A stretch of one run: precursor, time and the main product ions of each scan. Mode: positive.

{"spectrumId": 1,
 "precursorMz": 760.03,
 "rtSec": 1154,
 "mz": [266.98, 280.99, 282.07, 282.86, 284.66, 298.53, 299.58, 300.48, 312.56, 314.63, 341.87, 344.47, 358.59, 359.44, 414.80, 415.83, 428.80, 429.84, 430.84, 502.78, 503.85, 504.80],
 "abundance": [85, 154, 85, 92, 73, 999, 338, 126, 129, 54, 81, 63, 244, 131, 54, 69, 154, 316, 66, 221, 242, 144]}

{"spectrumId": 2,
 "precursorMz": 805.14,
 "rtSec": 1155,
 "mz": [362.89, 370.74, 413.08, 414.00, 505.83, 509.65, 616.30, 654.13, 656.79],
 "abundance": [43, 27, 999, 913, 30, 22, 32, 33, 24]}

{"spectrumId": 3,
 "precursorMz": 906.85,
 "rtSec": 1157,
 "mz": [266.77, 284.69, 294.78, 296.64, 297.89, 298.60, 325.18, 340.88, 342.18, 354.78, 355.80, 357.67, 358.47, 359.76, 370.41, 372.48, 374.06, 386.69, 428.84, 429.89, 460.77, 888.60],
 "abundance": [32, 69, 33, 31, 41, 96, 69, 65, 115, 409, 81, 92, 501, 40, 32, 101, 39, 44, 999, 159, 104, 28]}

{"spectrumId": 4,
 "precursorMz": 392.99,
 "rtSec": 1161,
 "mz": [112.63, 148.99, 150.00, 151.04, 162.74, 163.48, 166.73, 167.76, 260.73, 261.57, 277.79, 278.80, 279.75, 280.83],
 "abundance": [55, 999, 582, 41, 51, 47, 389, 312, 84, 97, 31, 376, 681, 46]}

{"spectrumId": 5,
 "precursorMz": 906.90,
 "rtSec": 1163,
 "mz": [242.95, 281.10, 284.73, 298.65, 299.68, 312.54, 325.16, 340.79, 342.40, 354.79, 355.92, 356.65, 358.47, 359.40, 372.63, 387.02, 428.88, 429.84, 460.39, 498.00, 502.87, 650.52],
 "abundance": [28, 28, 56, 99, 36, 28, 122, 33, 86, 304, 59, 28, 458, 97, 95, 43, 999, 143, 92, 28, 31, 29]}

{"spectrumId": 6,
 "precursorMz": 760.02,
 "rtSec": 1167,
 "mz": [264.93, 266.86, 280.96, 282.02, 297.74, 298.59, 299.55, 300.58, 312.67, 354.84, 355.87, 357.59, 358.71, 359.57, 414.84, 415.89, 428.72, 429.78, 430.85, 502.79, 503.80, 504.90],
 "abundance": [77, 161, 267, 174, 87, 999, 592, 260, 87, 70, 94, 78, 168, 122, 62, 141, 205, 243, 141, 298, 401, 152]}

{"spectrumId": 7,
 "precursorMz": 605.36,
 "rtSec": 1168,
 "mz": [277.17, 314.34, 352.53, 361.97, 370.84, 417.90, 425.26, 425.95, 446.83, 454.64, 463.77, 464.41, 482.81, 493.16, 493.87, 509.80, 549.27, 559.20, 595.05, 595.86, 602.29, 605.20],
 "abundance": [110, 187, 218, 211, 132, 315, 729, 304, 150, 188, 92, 205, 241, 968, 262, 162, 999, 167, 896, 216, 164, 211]}

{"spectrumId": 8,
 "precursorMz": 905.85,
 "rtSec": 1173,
 "mz": [264.94, 269.11, 281.40, 294.53, 298.70, 325.00, 327.08, 340.97, 342.14, 354.71, 356.54, 357.36, 358.51, 372.56, 414.73, 428.79, 460.49, 501.86, 540.35, 719.49, 790.81, 873.37],
 "abundance": [34, 77, 90, 85, 190, 174, 40, 67, 87, 345, 58, 37, 816, 222, 56, 999, 83, 28, 32, 33, 36, 59]}

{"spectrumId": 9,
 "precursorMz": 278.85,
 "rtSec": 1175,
 "mz": [108.27, 112.74, 149.01, 166.58, 204.69, 235.17, 236.42, 265.94],
 "abundance": [53, 71, 877, 711, 999, 126, 89, 93]}

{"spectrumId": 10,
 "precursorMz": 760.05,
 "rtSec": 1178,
 "mz": [280.97, 281.99, 282.70, 296.81, 298.04, 298.67, 299.61, 300.59, 312.77, 313.52, 345.43, 358.46, 359.50, 360.44, 414.91, 415.86, 428.77, 429.84, 430.72, 502.82, 503.74, 504.74],
 "abundance": [555, 189, 259, 133, 456, 999, 856, 352, 247, 142, 126, 487, 191, 163, 281, 137, 255, 375, 135, 414, 668, 273]}

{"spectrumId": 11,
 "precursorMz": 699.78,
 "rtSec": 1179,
 "mz": [220.79, 224.56, 237.05, 252.61, 264.99, 284.78, 294.60, 295.22, 295.92, 298.49, 299.66, 369.52, 386.62, 406.53, 443.35, 463.79, 481.92, 495.23, 566.93, 587.63, 652.72, 681.30],
 "abundance": [340, 262, 262, 269, 263, 155, 224, 156, 575, 575, 453, 576, 356, 292, 280, 208, 169, 176, 177, 999, 206, 440]}

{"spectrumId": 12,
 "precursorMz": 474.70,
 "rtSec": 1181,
 "mz": [222.50, 250.69, 254.57, 333.77, 334.65, 348.81, 350.39, 351.84, 352.53, 359.50, 362.83, 364.79, 365.56, 366.36, 377.35, 378.74, 379.89, 380.61, 393.76, 394.45, 426.10, 475.00],
 "abundance": [75, 47, 53, 119, 658, 315, 114, 627, 799, 53, 225, 86, 58, 999, 93, 90, 372, 325, 77, 375, 67, 47]}

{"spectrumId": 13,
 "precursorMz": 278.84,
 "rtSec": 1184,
 "mz": [148.97, 166.69, 204.60, 218.76, 236.64, 246.83, 250.84, 261.07, 264.75, 278.61],
 "abundance": [931, 999, 333, 80, 42, 53, 172, 67, 193, 52]}

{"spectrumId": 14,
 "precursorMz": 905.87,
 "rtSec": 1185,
 "mz": [266.86, 280.87, 298.39, 324.90, 340.73, 342.07, 344.48, 354.84, 358.56, 370.83, 372.64, 386.59, 400.97, 428.76, 460.44, 502.86, 514.97, 649.20, 757.63, 850.09, 904.32, 906.27],
 "abundance": [58, 120, 268, 172, 44, 88, 46, 416, 636, 109, 106, 80, 49, 999, 103, 114, 99, 45, 53, 46, 56, 78]}

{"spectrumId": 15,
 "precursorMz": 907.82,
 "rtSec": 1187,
 "mz": [296.60, 298.62, 313.60, 325.05, 341.02, 341.86, 342.81, 354.73, 355.75, 356.81, 358.55, 359.61, 360.44, 372.67, 373.59, 387.32, 415.93, 428.87, 429.89, 446.08, 461.58, 502.77],
 "abundance": [61, 146, 57, 149, 62, 67, 55, 297, 250, 133, 655, 310, 82, 147, 57, 93, 65, 999, 707, 67, 63, 69]}

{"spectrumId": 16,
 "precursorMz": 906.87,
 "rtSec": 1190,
 "mz": [266.90, 280.92, 284.67, 294.80, 298.38, 325.04, 340.83, 341.71, 342.62, 354.91, 356.56, 357.62, 358.55, 359.58, 372.70, 386.28, 428.77, 429.75, 460.41, 461.67, 502.89, 860.51],
 "abundance": [28, 98, 61, 33, 119, 230, 45, 27, 22, 380, 45, 37, 571, 23, 158, 56, 999, 127, 97, 21, 77, 38]}

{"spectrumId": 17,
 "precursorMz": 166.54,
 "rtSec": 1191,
 "mz": [92.91, 104.87, 106.69, 119.84, 134.82, 148.90, 149.79, 151.47, 152.53],
 "abundance": [76, 52, 108, 340, 89, 999, 88, 62, 26]}

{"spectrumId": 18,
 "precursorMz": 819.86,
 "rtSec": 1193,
 "mz": [302.34, 413.22, 429.19, 437.26, 474.97, 476.40, 492.28, 541.15, 573.78, 579.96, 594.96, 612.22, 641.62, 661.67, 685.21, 699.07, 758.49, 773.38, 798.68, 803.09, 819.85],
 "abundance": [188, 220, 134, 370, 422, 209, 126, 188, 305, 443, 108, 73, 999, 142, 325, 71, 391, 126, 123, 139, 258]}

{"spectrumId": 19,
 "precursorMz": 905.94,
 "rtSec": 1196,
 "mz": [266.78, 284.81, 298.37, 312.49, 340.87, 342.15, 354.89, 356.19, 356.94, 358.45, 369.34, 372.50, 386.39, 398.82, 414.94, 428.86, 489.87, 515.19, 547.73, 807.97, 851.72, 874.08],
 "abundance": [46, 80, 96, 88, 108, 178, 350, 50, 70, 727, 38, 107, 36, 59, 95, 999, 32, 130, 60, 42, 30, 42]}

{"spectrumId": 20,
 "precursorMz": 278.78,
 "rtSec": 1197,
 "mz": [76.33, 148.90, 165.88, 166.79, 180.96, 204.62, 231.94, 232.64, 235.98, 242.71, 252.70, 260.77, 278.67],
 "abundance": [87, 556, 106, 999, 143, 366, 114, 66, 23, 55, 342, 159, 45]}

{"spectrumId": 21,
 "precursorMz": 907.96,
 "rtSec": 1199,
 "mz": [281.04, 284.72, 298.51, 299.55, 300.72, 325.08, 327.08, 342.67, 354.81, 356.01, 357.12, 358.52, 359.55, 360.43, 368.88, 372.43, 386.40, 428.82, 429.81, 430.89, 446.29, 460.47],
 "abundance": [121, 101, 188, 105, 86, 180, 88, 125, 649, 387, 191, 853, 474, 274, 136, 156, 84, 999, 908, 343, 87, 93]}

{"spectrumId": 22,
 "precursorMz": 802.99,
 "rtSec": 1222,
 "mz": [278.87, 389.59, 413.28, 427.11, 533.61, 658.13, 710.89, 729.05, 730.32, 739.08, 772.38, 780.75, 781.60, 785.31, 786.07],
 "abundance": [157, 355, 143, 122, 217, 256, 286, 450, 229, 999, 250, 754, 203, 529, 87]}

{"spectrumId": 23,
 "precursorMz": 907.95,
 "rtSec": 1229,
 "mz": [267.26, 282.71, 298.17, 298.80, 325.00, 325.92, 340.80, 342.57, 343.47, 344.44, 354.89, 355.99, 356.81, 358.61, 359.66, 368.89, 372.35, 373.32, 428.90, 429.87, 430.80, 461.29],
 "abundance": [79, 95, 171, 145, 246, 89, 143, 98, 115, 126, 454, 154, 151, 955, 421, 59, 63, 91, 999, 725, 501, 133]}

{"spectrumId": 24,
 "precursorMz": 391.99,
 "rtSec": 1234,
 "mz": [112.72, 149.01, 163.06, 166.74, 167.69, 180.76, 259.09, 259.87, 260.56, 278.71, 279.75],
 "abundance": [39, 999, 36, 436, 31, 43, 34, 50, 157, 666, 22]}

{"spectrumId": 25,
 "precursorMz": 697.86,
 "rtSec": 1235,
 "mz": [224.44, 294.55, 298.76, 312.78, 413.49, 436.96, 501.76, 503.82, 529.42, 557.89, 584.15, 601.76, 616.70, 650.81, 669.18, 680.11],
 "abundance": [138, 639, 371, 500, 243, 393, 274, 392, 422, 732, 999, 643, 169, 65, 55, 599]}

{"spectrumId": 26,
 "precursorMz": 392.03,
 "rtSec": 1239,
 "mz": [112.49, 149.00, 150.04, 163.08, 166.75, 180.90, 258.52, 260.44, 278.71],
 "abundance": [33, 999, 25, 49, 495, 39, 20, 159, 675]}

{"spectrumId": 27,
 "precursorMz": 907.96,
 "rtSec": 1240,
 "mz": [267.03, 284.76, 298.51, 299.60, 325.08, 326.16, 341.95, 354.81, 355.84, 356.73, 357.80, 358.58, 359.39, 360.48, 371.78, 386.45, 428.71, 429.82, 430.85, 460.72, 489.65, 503.70],
 "abundance": [66, 90, 116, 68, 94, 80, 91, 323, 280, 132, 207, 704, 386, 135, 91, 81, 999, 671, 269, 83, 67, 123]}

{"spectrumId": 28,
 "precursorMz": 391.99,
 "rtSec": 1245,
 "mz": [112.62, 149.02, 150.11, 162.98, 166.74, 180.80, 260.42, 278.73],
 "abundance": [23, 999, 34, 50, 534, 33, 161, 601]}

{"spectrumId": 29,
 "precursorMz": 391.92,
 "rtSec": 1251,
 "mz": [148.96, 149.91, 162.90, 166.16, 166.78, 180.87, 259.35, 260.48, 278.72],
 "abundance": [999, 50, 28, 88, 629, 24, 39, 245, 864]}

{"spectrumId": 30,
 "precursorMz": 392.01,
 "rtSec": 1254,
 "mz": [112.69, 148.98, 162.96, 166.74, 180.66, 259.64, 260.56, 278.70],
 "abundance": [26, 999, 25, 477, 36, 34, 148, 612]}

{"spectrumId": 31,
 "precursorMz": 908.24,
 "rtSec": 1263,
 "mz": [266.95, 267.85, 282.05, 298.51, 325.19, 340.78, 342.24, 354.81, 355.74, 356.60, 357.95, 358.72, 359.59, 360.56, 371.83, 373.64, 428.78, 429.82, 430.81, 461.48, 502.93, 872.45],
 "abundance": [111, 71, 90, 168, 316, 95, 89, 766, 210, 148, 321, 647, 209, 128, 126, 159, 999, 827, 295, 89, 88, 79]}

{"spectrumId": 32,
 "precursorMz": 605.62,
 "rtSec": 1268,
 "mz": [194.50, 278.62, 306.24, 313.46, 314.21, 353.57, 369.64, 402.60, 418.68, 425.55, 436.83, 440.81, 464.17, 477.67, 478.76, 481.53, 482.87, 493.27, 498.89, 549.36, 595.03, 596.07],
 "abundance": [30, 33, 33, 59, 21, 51, 182, 22, 70, 246, 28, 34, 44, 21, 33, 21, 115, 661, 24, 573, 999, 110]}

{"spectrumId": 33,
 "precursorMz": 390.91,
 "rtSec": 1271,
 "mz": [112.60, 148.98, 162.97, 166.68, 180.66, 260.45, 277.87, 278.76],
 "abundance": [34, 999, 41, 516, 37, 155, 65, 598]}

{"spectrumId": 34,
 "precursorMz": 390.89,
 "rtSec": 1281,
 "mz": [112.75, 148.99, 162.99, 166.72, 180.64, 259.91, 260.58, 278.71],
 "abundance": [38, 999, 50, 611, 25, 29, 157, 605]}

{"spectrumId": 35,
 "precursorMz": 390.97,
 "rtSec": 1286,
 "mz": [112.68, 148.99, 162.96, 166.74, 180.83, 259.91, 260.59, 278.71],
 "abundance": [32, 999, 43, 533, 44, 31, 152, 700]}

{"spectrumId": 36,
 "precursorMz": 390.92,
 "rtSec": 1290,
 "mz": [112.59, 148.98, 162.96, 166.00, 166.75, 180.84, 259.81, 260.57, 277.90, 278.73],
 "abundance": [39, 999, 39, 22, 463, 25, 36, 78, 28, 705]}

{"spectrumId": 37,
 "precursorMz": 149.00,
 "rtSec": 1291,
 "mz": [76.05, 116.38, 120.84, 129.74, 134.42, 135.03, 148.70],
 "abundance": [242, 999, 267, 44, 367, 34, 683]}

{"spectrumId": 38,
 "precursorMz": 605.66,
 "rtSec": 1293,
 "mz": [278.56, 305.74, 306.81, 313.53, 329.62, 352.29, 362.63, 368.32, 369.83, 370.91, 385.01, 410.22, 418.31, 418.97, 425.81, 436.83, 482.92, 493.19, 514.27, 549.43, 595.02, 596.05],
 "abundance": [36, 27, 61, 92, 29, 40, 51, 53, 93, 47, 31, 40, 133, 36, 394, 30, 128, 767, 46, 687, 999, 174]}

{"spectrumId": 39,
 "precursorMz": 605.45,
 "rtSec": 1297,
 "mz": [257.73, 259.06, 313.73, 352.59, 362.63, 369.68, 370.45, 384.87, 388.63, 410.01, 418.44, 419.05, 425.73, 437.11, 461.69, 482.88, 493.13, 514.13, 549.19, 576.36, 595.03, 596.03],
 "abundance": [37, 28, 126, 73, 97, 160, 39, 32, 30, 35, 32, 51, 375, 47, 39, 170, 561, 29, 733, 32, 999, 160]}

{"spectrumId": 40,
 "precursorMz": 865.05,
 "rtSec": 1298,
 "mz": [316.90, 334.61, 336.78, 348.41, 351.29, 352.60, 366.51, 369.97, 379.41, 393.28, 419.91, 474.99, 478.93, 483.23, 490.82, 492.41, 505.49, 506.36, 548.23, 833.78],
 "abundance": [263, 814, 74, 195, 570, 291, 417, 58, 261, 236, 159, 999, 145, 99, 286, 204, 950, 712, 273, 193]}

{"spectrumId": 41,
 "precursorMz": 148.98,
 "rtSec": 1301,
 "mz": [101.67, 116.57, 145.98, 148.88],
 "abundance": [169, 999, 43, 235]}

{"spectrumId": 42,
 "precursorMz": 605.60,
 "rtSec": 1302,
 "mz": [278.53, 306.83, 313.87, 334.54, 362.16, 369.67, 370.39, 418.48, 425.73, 426.49, 436.95, 437.57, 482.84, 483.82, 485.33, 493.20, 497.01, 514.13, 549.32, 595.00, 596.09, 602.10],
 "abundance": [46, 37, 96, 40, 91, 248, 42, 124, 518, 37, 72, 99, 106, 70, 49, 709, 40, 41, 999, 874, 202, 39]}

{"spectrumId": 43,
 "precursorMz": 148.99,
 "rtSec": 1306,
 "mz": [104.80, 116.55, 120.30, 121.10, 129.95, 134.46, 148.91],
 "abundance": [104, 718, 51, 270, 185, 999, 203]}

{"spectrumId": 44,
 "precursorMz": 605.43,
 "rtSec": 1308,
 "mz": [201.65, 306.59, 313.67, 354.04, 362.52, 366.05, 369.03, 369.68, 380.59, 402.45, 411.22, 425.48, 436.97, 464.52, 478.33, 482.96, 493.18, 514.07, 549.14, 549.81, 595.03, 596.06],
 "abundance": [32, 44, 31, 32, 37, 28, 65, 196, 48, 28, 27, 366, 39, 23, 39, 135, 390, 26, 262, 122, 999, 96]}

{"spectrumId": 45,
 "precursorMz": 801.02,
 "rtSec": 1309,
 "mz": [268.89, 427.70, 490.58, 539.92, 567.91, 569.05, 601.08, 670.40],
 "abundance": [384, 792, 818, 267, 999, 666, 48, 746]}

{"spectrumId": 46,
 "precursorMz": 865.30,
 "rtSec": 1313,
 "mz": [261.35, 290.92, 308.52, 316.96, 334.91, 352.51, 362.54, 365.66, 375.44, 380.34, 381.55, 474.88, 486.69, 488.56, 491.72, 492.69, 504.42, 505.51, 506.24, 611.13, 764.61, 865.55],
 "abundance": [23, 23, 215, 55, 67, 175, 72, 38, 27, 57, 38, 442, 56, 65, 448, 87, 76, 144, 999, 182, 47, 62]}

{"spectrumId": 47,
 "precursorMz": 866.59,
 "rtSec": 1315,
 "mz": [316.92, 334.69, 335.69, 348.74, 351.51, 352.58, 362.58, 366.29, 380.46, 394.47, 475.01, 476.05, 486.13, 489.34, 490.32, 491.08, 492.02, 492.80, 505.18, 506.38, 507.56, 691.26],
 "abundance": [68, 213, 28, 57, 55, 120, 53, 66, 86, 27, 908, 99, 45, 65, 36, 42, 348, 166, 85, 999, 91, 26]}

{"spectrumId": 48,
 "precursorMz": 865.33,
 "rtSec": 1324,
 "mz": [290.48, 304.87, 334.66, 350.08, 351.97, 352.66, 366.13, 366.81, 379.96, 412.58, 475.03, 485.46, 486.81, 488.05, 491.63, 492.41, 504.42, 505.42, 506.34, 611.35, 669.08, 819.41],
 "abundance": [43, 50, 329, 32, 82, 390, 56, 48, 171, 51, 536, 46, 39, 92, 419, 164, 142, 324, 999, 44, 65, 111]}

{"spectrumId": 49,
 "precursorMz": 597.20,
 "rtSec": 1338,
 "mz": [177.64, 186.66, 304.06, 305.86, 310.59, 320.37, 342.00, 351.21, 354.55, 361.54, 385.82, 396.60, 408.63, 417.51, 462.61, 464.92, 466.81, 480.49, 497.62, 541.08, 566.29, 578.84],
 "abundance": [116, 117, 126, 178, 144, 101, 93, 94, 509, 465, 108, 137, 313, 130, 119, 98, 999, 199, 156, 601, 427, 538]}

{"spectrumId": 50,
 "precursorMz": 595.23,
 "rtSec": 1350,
 "mz": [338.82, 345.62, 350.55, 352.46, 366.09, 379.93, 382.89, 401.47, 413.13, 447.15, 454.59, 464.31, 478.62, 480.34, 482.79, 492.30, 499.07, 500.05, 526.46, 577.36, 577.96, 595.45],
 "abundance": [180, 185, 406, 698, 419, 714, 124, 157, 67, 355, 259, 562, 903, 403, 699, 321, 165, 229, 98, 999, 48, 54]}

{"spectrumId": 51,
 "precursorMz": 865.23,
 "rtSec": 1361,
 "mz": [317.76, 322.65, 334.45, 348.18, 351.93, 352.63, 366.38, 380.47, 394.73, 475.03, 487.71, 490.53, 492.03, 503.28, 504.58, 505.70, 506.42, 512.81, 537.86, 663.94, 696.10, 707.25],
 "abundance": [118, 54, 418, 77, 172, 239, 117, 128, 60, 999, 55, 45, 546, 45, 278, 497, 897, 99, 52, 83, 59, 59]}

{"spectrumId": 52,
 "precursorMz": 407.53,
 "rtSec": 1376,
 "mz": [121.22, 128.75, 148.92, 149.62, 166.44, 180.79, 278.91, 285.22, 347.50, 362.31, 374.59, 392.29, 396.74],
 "abundance": [102, 383, 363, 43, 330, 172, 999, 104, 301, 170, 350, 185, 687]}

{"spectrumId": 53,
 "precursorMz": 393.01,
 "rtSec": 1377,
 "mz": [112.48, 120.92, 122.00, 148.96, 150.00, 150.90, 162.97, 163.92, 166.67, 167.76, 168.72, 181.52, 252.62, 259.46, 260.52, 261.47, 262.51, 277.79, 278.74, 279.76, 280.76, 346.98],
 "abundance": [40, 33, 68, 999, 790, 102, 130, 42, 835, 603, 90, 72, 33, 46, 125, 226, 69, 34, 597, 935, 180, 62]}

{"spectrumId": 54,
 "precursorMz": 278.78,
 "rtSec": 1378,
 "mz": [112.38, 124.91, 148.92, 166.60, 178.98, 180.71, 191.87, 204.48, 241.91, 259.96],
 "abundance": [60, 65, 277, 999, 55, 99, 47, 42, 179, 106]}

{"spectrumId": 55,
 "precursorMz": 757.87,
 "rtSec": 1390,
 "mz": [280.94, 296.62, 298.42, 312.57, 333.68, 358.24, 383.10, 428.82, 502.58, 533.18, 564.76, 566.12, 569.27, 645.13, 645.74, 738.13],
 "abundance": [91, 92, 999, 78, 59, 218, 125, 82, 319, 98, 156, 44, 226, 66, 175, 78]}

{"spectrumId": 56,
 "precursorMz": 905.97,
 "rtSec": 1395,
 "mz": [280.88, 289.45, 298.43, 313.04, 325.08, 342.57, 354.81, 357.00, 358.36, 372.56, 386.58, 428.23, 428.87, 460.26, 477.26, 503.08, 544.91, 547.64, 649.59, 658.04, 739.09, 905.80],
 "abundance": [55, 131, 170, 70, 132, 227, 553, 100, 555, 403, 86, 266, 999, 231, 55, 73, 121, 97, 71, 107, 60, 71]}

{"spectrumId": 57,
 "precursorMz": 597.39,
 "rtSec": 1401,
 "mz": [249.67, 278.90, 293.04, 298.36, 305.71, 310.74, 354.61, 368.42, 386.66, 417.85, 448.70, 449.81, 466.73, 468.65, 480.50, 482.73, 484.06, 498.48, 499.38, 541.06, 575.37, 578.96],
 "abundance": [272, 132, 145, 358, 286, 138, 538, 278, 326, 456, 128, 131, 590, 242, 235, 214, 224, 352, 168, 555, 134, 999]}

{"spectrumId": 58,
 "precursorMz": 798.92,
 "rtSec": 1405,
 "mz": [233.34, 413.12, 585.39, 617.90, 687.41],
 "abundance": [471, 51, 999, 90, 223]}

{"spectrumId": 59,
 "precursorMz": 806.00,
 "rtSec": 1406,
 "mz": [302.90, 413.15, 414.15, 415.04, 478.35, 492.10, 506.26, 528.28, 573.60, 605.95, 609.71, 623.32, 626.32, 732.52, 745.14, 759.24, 787.78, 791.46],
 "abundance": [53, 699, 999, 548, 24, 40, 60, 21, 43, 31, 67, 68, 80, 31, 31, 70, 22, 27]}

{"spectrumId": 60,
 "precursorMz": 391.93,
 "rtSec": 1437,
 "mz": [112.56, 148.98, 163.00, 166.73, 180.67, 259.75, 260.53, 278.69],
 "abundance": [47, 999, 28, 445, 46, 25, 172, 667]}

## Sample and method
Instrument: LCQ Advantage
Run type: medium control
Treatment: taurolithocholic acid (TLCA)
Study: Biofilm inhibitor taurolithocholic acid alters colony morphology, specialized metabolism, and virulence of Pseudomonas aeruginosa
Tags: Bile acids, biofilms, taurolithocholic acid
Accession: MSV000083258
